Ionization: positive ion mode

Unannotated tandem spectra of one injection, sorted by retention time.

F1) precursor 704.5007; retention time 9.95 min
MZ = 701.812 702.151 701.476 702.480 704.494 117.091 445.277 233.170 702.817 505.329
I = 100 77 75 62 59 40 36 33 31 30

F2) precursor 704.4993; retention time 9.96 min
MZ = 701.485 701.814 704.499 505.340 99.079 157.122 389.252 101.095 215.153 267.176
I = 100 82 67 55 48 45 45 44 43 42

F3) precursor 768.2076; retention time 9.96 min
MZ = 764.854 764.514 765.184 765.531 768.207 157.103 117.089 720.817 721.161 721.490
I = 100 78 63 62 50 38 37 30 25 24

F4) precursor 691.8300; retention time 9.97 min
MZ = 117.090 689.453 175.131 108.086 689.210 688.462 215.147 688.145 273.183 115.073
I = 100 81 79 67 66 56 50 50 45 44

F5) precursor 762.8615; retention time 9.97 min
MZ = 706.479 706.812 706.145 759.839 760.174 721.162 707.148 760.548 117.089 533.346
I = 100 99 93 61 54 46 43 37 34 34

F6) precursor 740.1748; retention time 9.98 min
MZ = 740.171 736.504 720.818 736.172 721.157 736.831 721.503 721.834 389.249 736.736
I = 100 93 74 62 53 46 28 19 18 17

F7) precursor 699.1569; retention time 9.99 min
MZ = 247.829 696.129 696.461 438.286 99.080 186.122 409.267 496.328 117.090 696.808
I = 100 85 83 61 60 56 55 54 52 52

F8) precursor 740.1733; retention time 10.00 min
MZ = 740.167 721.154 736.164 736.502 736.838 721.492 720.824 737.503 738.517 108.084
I = 100 37 34 32 16 15 14 13 12 10

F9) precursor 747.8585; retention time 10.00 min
MZ = 745.173 744.832 721.491 745.501 706.485 117.092 721.161 721.835 247.834 460.310
I = 100 68 53 45 38 32 30 30 28 28

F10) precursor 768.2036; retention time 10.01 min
MZ = 768.196 764.842 764.513 117.091 765.186 764.172 331.210 721.506 765.508 482.305
I = 100 94 92 70 70 58 40 40 39 39

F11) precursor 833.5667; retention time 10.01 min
MZ = 833.566 173.078 831.567 831.899 784.533 784.867 721.156 409.267 769.891 809.557
I = 100 64 48 43 25 22 14 13 13 12

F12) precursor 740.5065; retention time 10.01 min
MZ = 740.506 721.161 738.519 721.832 720.824 736.841 736.506 721.498 739.005 175.134
I = 100 15 12 11 11 7 7 6 5 5

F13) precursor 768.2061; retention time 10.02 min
MZ = 768.199 764.524 765.179 764.863 765.509 101.070 766.534 99.081 737.503 764.184
I = 100 86 84 74 42 32 27 26 26 24

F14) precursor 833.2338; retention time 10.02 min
MZ = 833.229 173.078 831.585 784.532 754.845 830.584 774.855 829.576 755.531 831.245
I = 100 30 17 12 11 11 10 9 8 8

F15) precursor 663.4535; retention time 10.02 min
MZ = 663.448 495.267 439.206 607.392 496.277 552.333 383.140 551.333 327.073 661.445
I = 100 68 53 27 22 20 14 14 12 10

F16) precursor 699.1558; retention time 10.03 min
MZ = 247.830 267.175 438.288 186.122 696.131 215.144 467.309 496.330 380.246 273.184
I = 100 64 61 59 53 52 52 51 51 48

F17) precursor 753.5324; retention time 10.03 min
MZ = 750.176 750.843 749.850 706.142 750.513 101.094 108.084 750.561 233.170 447.292
I = 100 94 84 80 76 66 64 58 50 49

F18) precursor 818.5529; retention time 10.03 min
MZ = 818.556 814.555 816.897 720.825 814.882 770.179 814.633 816.545 814.198 815.536
I = 100 23 14 13 11 11 11 11 10 10

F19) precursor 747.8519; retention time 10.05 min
MZ = 745.506 745.161 744.839 467.310 431.782 83.061 706.143 438.291 511.331 706.483
I = 100 62 51 49 45 42 41 40 40 39

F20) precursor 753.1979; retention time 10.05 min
MZ = 749.837 753.198 750.504 750.169 749.507 750.851 99.079 706.808 175.129 751.229
I = 100 64 63 55 49 48 39 38 32 31

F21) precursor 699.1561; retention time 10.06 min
MZ = 438.287 467.311 305.871 409.270 117.090 525.352 496.327 389.250 186.123 267.176
I = 100 63 60 58 57 57 52 52 47 47

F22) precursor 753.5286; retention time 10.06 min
MZ = 750.173 753.527 750.511 749.845 117.091 685.435 215.144 750.845 749.513 706.150
I = 100 80 71 57 36 35 31 28 27 25

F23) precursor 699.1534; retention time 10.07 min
MZ = 117.090 467.313 247.828 438.286 525.350 447.295 496.325 331.210 389.251 505.333
I = 100 100 94 87 72 71 65 57 54 54

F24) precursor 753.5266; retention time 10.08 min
MZ = 753.521 750.504 750.175 749.838 525.348 685.451 750.848 706.829 467.315 233.171
I = 100 87 71 66 41 38 35 30 28 25

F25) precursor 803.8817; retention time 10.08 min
MZ = 803.880 799.877 802.227 685.436 801.919 784.539 755.179 800.884 754.850 801.547
I = 100 15 14 14 11 10 10 7 7 7

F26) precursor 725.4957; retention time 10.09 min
MZ = 685.435 686.435 725.490 721.831 706.148 706.482 722.160 687.439 706.820 722.486
I = 100 44 31 17 14 14 14 10 9 8

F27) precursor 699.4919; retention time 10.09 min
MZ = 409.266 267.176 505.335 467.814 447.291 305.869 438.283 467.311 525.855 389.253
I = 100 96 71 69 67 64 62 62 58 55

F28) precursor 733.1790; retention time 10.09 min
MZ = 730.484 730.148 706.819 730.826 175.129 467.304 267.174 731.162 707.157 157.120
I = 100 71 60 59 43 39 38 35 34 31

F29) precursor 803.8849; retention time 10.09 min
MZ = 803.881 801.893 754.847 784.195 799.539 799.872 802.223 706.818 431.280 800.203
I = 100 12 6 6 6 6 6 6 5 5

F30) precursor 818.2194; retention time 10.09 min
MZ = 818.222 706.148 755.503 816.562 814.543 764.508 117.092 814.221 814.602 706.822
I = 100 7 7 7 6 6 5 5 5 5

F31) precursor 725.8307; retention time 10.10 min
MZ = 685.436 725.829 686.440 706.144 706.486 722.159 706.815 687.443 722.484 664.456
I = 100 59 49 34 32 15 13 12 9 8

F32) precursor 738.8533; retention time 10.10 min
MZ = 736.170 735.509 735.838 99.080 117.089 721.160 175.133 505.330 736.512 115.074
I = 100 81 71 54 53 51 48 43 43 42

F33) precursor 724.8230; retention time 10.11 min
MZ = 685.435 721.159 721.494 724.820 721.829 686.444 706.483 720.826 722.163 706.149
I = 100 99 84 62 51 27 25 20 14 14

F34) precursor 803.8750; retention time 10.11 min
MZ = 803.877 706.814 799.873 801.900 802.223 800.209 755.841 726.175 784.542 755.535
I = 100 6 6 6 5 5 4 4 4 4

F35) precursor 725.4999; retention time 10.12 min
MZ = 725.492 685.438 706.488 721.829 686.450 706.145 706.814 723.842 722.154 117.088
I = 100 62 26 18 17 12 11 10 7 7

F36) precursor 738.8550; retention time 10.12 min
MZ = 735.502 738.849 735.826 736.994 447.295 736.177 325.221 736.733 87.046 721.486
I = 100 97 68 59 56 52 51 48 45 43

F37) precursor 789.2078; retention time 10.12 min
MZ = 789.206 785.197 784.861 785.541 770.201 787.547 787.219 769.859 770.526 786.055
I = 100 20 15 13 11 10 10 10 7 7

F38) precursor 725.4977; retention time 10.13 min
MZ = 725.494 685.439 706.152 721.828 706.483 706.819 686.439 722.155 723.847 723.168
I = 100 31 19 16 13 12 11 8 7 6

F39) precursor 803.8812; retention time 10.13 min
MZ = 803.881 802.218 801.899 103.073 117.090 754.847 800.208 83.087 801.576 799.878
I = 100 7 6 3 3 3 3 3 3 3

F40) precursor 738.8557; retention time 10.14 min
MZ = 738.856 735.842 99.078 496.329 467.311 554.378 736.153 735.486 505.330 445.278
I = 100 58 36 30 29 27 26 24 24 24

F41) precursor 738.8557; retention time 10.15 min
MZ = 738.850 735.493 736.168 117.089 489.324 244.168 735.838 175.130 306.207 115.075
I = 100 66 56 37 34 34 30 28 27 27

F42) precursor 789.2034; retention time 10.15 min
MZ = 789.208 740.169 740.841 785.543 124.085 787.222 787.548 787.587 786.038 741.179
I = 100 13 10 8 7 7 6 6 6 5

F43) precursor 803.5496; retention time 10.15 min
MZ = 803.548 801.882 740.495 799.876 799.551 800.630 800.558 789.207 800.064 505.338
I = 100 9 8 7 6 6 6 5 4 4

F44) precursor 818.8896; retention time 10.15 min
MZ = 818.890 817.229 740.502 764.496 816.910 816.556 740.182 813.263 481.305 755.138
I = 100 13 11 7 6 6 5 4 4 4

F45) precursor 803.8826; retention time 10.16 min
MZ = 803.880 802.231 801.901 754.850 755.181 800.571 801.208 800.150 735.487 233.172
I = 100 8 6 5 4 3 3 2 2 2

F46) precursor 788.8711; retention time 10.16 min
MZ = 788.870 787.208 740.164 784.866 769.523 741.174 785.202 447.299 124.084 244.162
I = 100 11 10 7 6 6 6 5 5 5

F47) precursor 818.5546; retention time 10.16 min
MZ = 818.555 816.909 816.565 706.471 379.243 815.566 748.226 548.353 101.098 562.871
I = 100 9 6 4 4 3 3 3 3 3

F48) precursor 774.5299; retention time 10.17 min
MZ = 774.529 770.522 754.846 755.185 755.513 770.200 772.563 771.858 755.858 770.853
I = 100 42 21 21 18 14 9 9 9 9

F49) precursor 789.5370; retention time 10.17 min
MZ = 789.539 787.557 787.898 740.170 117.090 740.838 397.937 787.215 337.213 740.512
I = 100 18 9 6 6 6 5 5 4 4

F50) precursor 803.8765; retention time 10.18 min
MZ = 803.881 802.222 801.896 755.190 767.513 115.074 754.855 774.850 800.576 744.712
I = 100 15 13 4 4 3 3 3 3 3

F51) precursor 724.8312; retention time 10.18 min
MZ = 724.822 721.492 685.443 721.158 706.482 117.091 706.151 686.445 722.157 186.123
I = 100 22 21 19 18 13 13 13 12 11

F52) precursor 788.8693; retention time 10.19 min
MZ = 788.872 787.222 740.184 769.866 117.091 785.195 115.072 524.350 740.835 785.555
I = 100 11 7 6 5 4 3 3 3 3

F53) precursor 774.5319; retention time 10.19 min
MZ = 774.529 754.854 770.528 770.856 770.192 772.901 755.185 755.510 771.861 243.155
I = 100 22 18 13 11 10 9 8 8 7

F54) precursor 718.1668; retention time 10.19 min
MZ = 715.478 715.813 716.153 438.293 716.479 714.972 244.166 247.155 117.088 563.372
I = 100 78 52 48 44 38 34 29 28 27

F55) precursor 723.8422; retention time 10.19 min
MZ = 721.500 720.824 685.436 186.124 721.165 679.461 108.087 505.337 563.376 721.826
I = 100 99 61 45 45 40 35 34 34 33

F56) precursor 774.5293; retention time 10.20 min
MZ = 774.527 755.175 770.540 754.832 770.869 771.046 117.089 772.549 291.218 725.518
I = 100 11 8 7 6 5 4 4 4 4

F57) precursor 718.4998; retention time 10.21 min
MZ = 715.488 715.809 716.144 115.074 267.176 716.482 525.857 302.204 679.460 409.764
I = 100 71 59 45 41 37 31 26 26 25

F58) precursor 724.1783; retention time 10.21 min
MZ = 721.167 724.168 447.287 685.434 166.125 721.836 706.161 722.154 721.489 108.086
I = 100 92 71 70 64 61 48 44 43 41

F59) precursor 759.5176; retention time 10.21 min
MZ = 755.523 755.853 756.189 759.517 740.505 740.165 741.179 756.529 740.841 755.182
I = 100 84 69 46 33 23 19 18 18 18

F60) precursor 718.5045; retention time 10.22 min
MZ = 715.472 99.078 716.154 715.812 325.218 716.483 438.289 305.874 267.176 525.347
I = 100 76 63 62 46 41 40 39 39 36

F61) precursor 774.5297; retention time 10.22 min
MZ = 774.528 770.521 772.879 772.536 725.477 726.162 725.825 772.827 117.092 518.837
I = 100 7 7 6 5 4 4 3 3 3

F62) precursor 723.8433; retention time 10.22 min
MZ = 721.491 685.439 721.165 720.816 723.848 721.828 447.298 722.233 325.206 215.148
I = 100 99 93 71 61 50 39 38 33 32

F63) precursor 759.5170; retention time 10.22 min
MZ = 755.851 755.514 759.519 756.531 740.846 740.176 756.188 740.506 741.171 755.170
I = 100 94 66 44 42 37 35 28 24 23

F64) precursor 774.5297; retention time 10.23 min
MZ = 774.528 772.882 772.541 725.494 755.518 175.128 770.545 755.186 725.827 306.199
I = 100 8 8 7 5 4 4 4 3 3

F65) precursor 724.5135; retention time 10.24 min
MZ = 721.493 685.435 721.167 380.244 563.380 175.130 233.175 679.455 505.325 438.290
I = 100 87 85 83 82 81 78 72 71 60

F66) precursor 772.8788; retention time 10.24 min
MZ = 769.859 769.175 770.183 770.523 769.546 755.184 754.845 518.336 770.026 725.832
I = 100 99 93 81 60 33 31 29 28 27

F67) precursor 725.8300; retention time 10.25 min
MZ = 725.830 724.177 723.839 267.175 685.436 117.091 718.504 99.080 447.291 438.787
I = 100 3 3 2 2 2 1 1 1 1

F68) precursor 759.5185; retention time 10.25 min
MZ = 759.515 755.522 740.503 755.850 740.168 756.182 756.549 532.848 757.045 186.122
I = 100 56 40 39 38 18 15 13 12 12

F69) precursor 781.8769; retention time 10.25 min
MZ = 725.494 726.162 725.835 755.182 726.833 740.505 267.176 779.856 779.535 726.494
I = 100 59 38 20 19 19 18 17 17 16

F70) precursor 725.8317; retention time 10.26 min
MZ = 725.831 724.180 723.844 679.456 685.433 525.346 305.871 563.374 186.122 325.216
I = 100 4 3 2 1 1 1 1 1 1

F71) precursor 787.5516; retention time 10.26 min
MZ = 784.200 784.531 787.550 783.866 783.521 785.203 785.059 99.077 591.390 785.548
I = 100 77 69 69 65 46 45 45 39 37

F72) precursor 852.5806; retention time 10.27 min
MZ = 852.580 803.552 833.224 803.875 850.587 157.120 850.919 740.500 759.537 850.626
I = 100 18 12 11 11 10 10 9 9 9

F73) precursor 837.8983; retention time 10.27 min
MZ = 837.905 833.572 834.578 789.543 833.917 818.222 408.269 788.858 835.222 741.197
I = 100 27 23 18 17 17 13 12 12 12

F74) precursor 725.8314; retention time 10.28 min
MZ = 725.831 724.173 117.091 325.217 685.433 679.466 99.081 723.841 438.283 267.177
I = 100 3 1 1 1 1 1 1 1 1

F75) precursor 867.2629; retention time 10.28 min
MZ = 867.258 865.615 865.266 788.864 865.112 177.076 725.824 809.221 115.083 529.667
I = 100 24 19 15 13 11 10 10 10 10

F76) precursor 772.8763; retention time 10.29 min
MZ = 769.530 769.858 772.873 770.186 725.828 769.179 768.856 725.508 769.065 540.857
I = 100 94 74 53 52 50 39 38 29 23

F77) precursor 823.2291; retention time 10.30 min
MZ = 823.227 803.882 819.229 821.559 774.533 803.540 819.537 774.192 725.831 804.215
I = 100 29 26 26 22 21 20 19 18 18

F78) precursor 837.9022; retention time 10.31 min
MZ = 837.906 725.835 835.090 173.079 835.279 833.021 726.171 789.533 836.240 612.422
I = 100 37 17 14 14 13 12 12 11 11

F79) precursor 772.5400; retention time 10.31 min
MZ = 769.193 725.823 769.834 769.504 769.538 768.859 101.093 117.091 725.495 768.492
I = 100 95 91 83 78 76 51 49 47 43

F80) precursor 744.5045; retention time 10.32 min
MZ = 740.842 740.506 741.174 744.505 725.830 741.513 725.500 726.162 741.850 726.507
I = 100 74 62 34 25 20 14 14 8 6

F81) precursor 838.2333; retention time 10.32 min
MZ = 838.236 835.929 173.074 836.583 740.850 117.089 836.255 788.874 836.092 461.004
I = 100 22 16 15 15 13 13 11 10 10

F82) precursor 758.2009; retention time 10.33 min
MZ = 755.506 755.181 754.849 756.041 755.850 726.495 756.519 725.512 518.835 525.355
I = 100 99 92 50 42 35 34 30 29 27

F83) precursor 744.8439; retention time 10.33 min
MZ = 744.839 741.171 725.830 741.508 740.838 725.492 726.162 740.526 741.828 726.835
I = 100 71 67 64 59 40 28 13 12 10

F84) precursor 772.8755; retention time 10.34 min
MZ = 772.873 769.521 769.184 768.843 769.861 726.158 770.544 477.311 429.277 393.252
I = 100 50 43 42 23 19 18 17 17 16

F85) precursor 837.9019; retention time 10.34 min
MZ = 837.902 836.260 788.867 834.581 173.073 699.479 835.590 774.873 759.850 789.185
I = 100 15 13 12 9 8 7 7 6 6

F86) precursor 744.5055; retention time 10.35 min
MZ = 740.840 740.506 744.510 741.173 725.832 725.487 741.504 726.162 741.848 740.732
I = 100 94 86 77 66 41 32 30 19 10

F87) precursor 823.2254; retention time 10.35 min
MZ = 823.232 821.248 803.540 775.209 821.560 774.200 803.882 819.568 820.619 445.278
I = 100 20 18 18 15 14 12 12 10 8

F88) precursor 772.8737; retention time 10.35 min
MZ = 769.518 768.846 117.091 769.192 769.845 772.879 770.206 447.297 725.825 605.399
I = 100 61 57 49 47 40 34 33 30 27

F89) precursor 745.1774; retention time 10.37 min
MZ = 745.173 725.496 725.825 726.168 741.180 741.505 726.832 741.852 726.508 679.468
I = 100 63 48 32 19 19 13 11 11 10

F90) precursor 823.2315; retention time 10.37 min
MZ = 823.225 821.573 820.228 446.280 760.189 820.599 820.074 244.168 774.538 819.214
I = 100 22 8 8 7 7 7 6 6 6

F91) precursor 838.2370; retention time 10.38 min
MZ = 838.236 836.253 835.602 836.584 740.180 836.093 729.936 788.872 186.130 687.483
I = 100 17 15 14 9 9 8 8 7 7

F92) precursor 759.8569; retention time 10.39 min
MZ = 759.853 757.612 758.207 757.870 325.215 438.288 99.079 496.331 291.221 559.520
I = 100 9 7 4 2 2 2 2 2 2

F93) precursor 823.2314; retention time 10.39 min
MZ = 823.223 774.542 774.200 821.576 726.167 175.132 447.293 820.076 774.876 819.572
I = 100 11 11 9 9 7 7 7 7 7

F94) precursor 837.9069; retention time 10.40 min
MZ = 837.904 836.250 834.582 496.324 173.077 345.229 445.273 835.898 789.206 166.129
I = 100 17 11 10 8 8 6 6 5 5

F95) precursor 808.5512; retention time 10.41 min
MZ = 808.544 806.572 806.908 759.520 789.196 805.526 789.540 804.879 511.844 217.108
I = 100 18 13 10 10 9 8 8 7 7

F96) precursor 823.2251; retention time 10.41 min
MZ = 823.226 821.573 774.863 821.232 819.557 769.515 774.530 745.511 820.565 807.441
I = 100 15 10 7 7 6 6 6 6 5

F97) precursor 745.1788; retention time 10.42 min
MZ = 745.176 725.490 743.180 725.823 742.861 743.521 741.506 117.090 726.181 505.336
I = 100 12 8 8 6 4 4 4 4 3

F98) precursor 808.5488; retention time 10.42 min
MZ = 808.552 806.567 806.898 759.856 760.186 804.549 805.551 726.160 805.210 788.863
I = 100 14 9 9 9 8 8 6 5 5

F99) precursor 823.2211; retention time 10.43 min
MZ = 823.228 821.575 821.244 820.889 774.538 818.884 774.183 725.490 773.269 745.160
I = 100 12 9 8 5 5 4 4 4 4

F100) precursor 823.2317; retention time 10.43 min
MZ = 823.227 821.579 774.523 821.240 819.567 745.499 545.862 818.217 759.850 820.650
I = 100 10 9 8 6 5 5 4 4 4
